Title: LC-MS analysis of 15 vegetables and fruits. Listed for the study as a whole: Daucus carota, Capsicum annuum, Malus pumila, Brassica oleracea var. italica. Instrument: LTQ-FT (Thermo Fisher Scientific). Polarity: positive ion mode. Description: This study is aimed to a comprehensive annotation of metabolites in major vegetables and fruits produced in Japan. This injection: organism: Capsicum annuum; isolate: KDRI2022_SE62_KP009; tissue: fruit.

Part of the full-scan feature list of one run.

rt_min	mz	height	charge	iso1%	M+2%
46.25	691.295	6.8e4	-	-	-
46.25	817.255	6.7e4	1	34	-
46.25	765.345	6.7e4	-	-	-
46.25	335.221	6.5e4	-	-	-
46.25	816.252	6.2e4	-	-	-
46.25	425.233	5.5e4	-	-	-
46.25	790.305	5.1e4	-	-	-
46.25	601.286	5.0e4	-	-	-
46.25	964.824	4.0e4	-	-	-
46.25	401.146	3.9e4	-	-	-
46.25	610.566	3.8e4	-	-	-
46.25	747.339	3.5e4	-	-	-
46.25	615.791	3.2e4	-	-	-
46.25	583.276	3.0e4	-	-	-
46.25	730.218	1.9e4	-	-	-
46.29	785.320	1.0e5	1	40	-
46.29	787.294	6.2e4	1	37	-
46.29	503.191	6.0e4	-	-	-
46.29	1021.477	2.9e4	-	-	-
46.29	562.950	2.2e4	-	-	-
46.36	468.207	1.3e5	-	-	-
46.36	353.643	6.1e4	-	-	-
46.36	433.210	6.0e4	2	64	-
46.41	1060.520	1.6e5	1	48	-
46.41	631.369	1.3e5	-	-	-
46.41	1043.493	1.0e5	1	57	-
46.41	467.302	3.9e4	-	-	-
46.47	955.478	1.4e5	-	-	-
46.47	493.244	5.0e4	-	-	-
46.47	475.232	4.0e4	-	-	-
46.47	837.375	1.8e4	-	-	-
46.53	776.413	1.5e5	-	-	-
46.53	1002.477	1.2e5	1	47	-
46.53	649.217	1.0e5	-	-	-
46.53	1034.479	7.4e4	-	-	-
46.53	937.473	6.6e4	-	-	-
46.53	750.203	6.0e4	-	-	-
46.53	448.254	4.6e4	-	-	-
46.53	487.164	3.8e4	-	-	-
46.53	962.239	3.5e4	-	-	-
46.53	807.318	2.8e4	-	-	-
46.53	1118.543	2.6e4	-	-	-
46.53	670.708	1.9e4	-	-	-
46.61	1245.579	1.5e5	1	63	-
46.61	633.222	1.1e5	1	22	-
46.61	481.270	1.0e5	-	-	-
46.61	1083.523	9.0e4	-	-	-
46.61	471.170	7.7e4	-	-	-
46.61	921.477	6.9e4	-	-	-
46.61	675.749	6.6e4	-	-	-
46.61	748.643	5.2e4	-	-	-
46.61	614.296	4.9e4	-	-	-
46.61	843.094	4.6e4	-	-	-
46.61	803.303	2.7e4	-	-	-
46.61	266.175	2.6e4	-	-	-
46.61	846.058	2.5e4	-	-	-
46.61	425.288	2.2e4	-	-	-
46.61	845.076	2.2e4	-	-	-
46.61	309.118	1.4e4	-	-	-
46.66	225.148	1.5e5	-	-	-
46.66	1280.617	1.0e5	-	-	-
46.66	207.138	8.9e4	-	-	-
46.66	928.419	8.4e4	-	-	-
46.66	795.277	5.4e4	-	-	-
46.66	711.319	2.0e4	-	-	-
46.71	896.432	6.7e4	1	42	-
46.71	640.370	3.7e4	-	-	-
46.71	839.327	2.8e4	-	-	-
46.71	789.388	2.7e4	-	-	-
46.71	918.481	2.0e4	-	-	-
46.77	535.180	2.7e4	-	-	-
46.77	968.381	2.3e4	-	-	-
46.77	614.365	2.0e4	-	-	-
46.77	227.164	1.7e4	-	-	-
46.77	1093.415	1.2e4	-	-	-
46.82	1101.536	1.2e5	-	-	-
46.82	512.216	1.0e5	1	21	-
46.82	1118.569	3.5e4	-	-	-
46.88	969.396	1.3e5	1	50	-
46.88	746.333	1.2e5	1	31	-
46.88	325.132	6.2e4	-	-	-
46.88	1103.541	4.4e4	-	-	-
46.88	1120.597	3.1e4	-	-	-
46.92	811.272	7.3e4	-	-	-
46.92	1131.472	2.6e4	1	69	-
46.92	563.189	1.6e4	-	-	-
46.99	753.157	1.1e5	-	-	-
46.99	822.325	4.3e4	-	-	-
47.06	293.186	1.4e5	-	-	-
47.06	981.361	2.0e4	-	-	-
47.14	371.206	9.8e4	-	-	-
47.14	778.350	9.6e4	1	32	-
47.14	743.315	7.4e4	-	-	-
47.14	761.325	7.0e4	-	-	-
47.14	555.159	6.4e4	1	36	-
47.14	592.226	5.8e4	-	-	-
47.14	725.300	5.5e4	-	-	-
47.14	1169.523	4.4e4	-	-	-
47.14	779.346	3.7e4	-	-	-
47.14	325.212	1.3e4	-	-	-
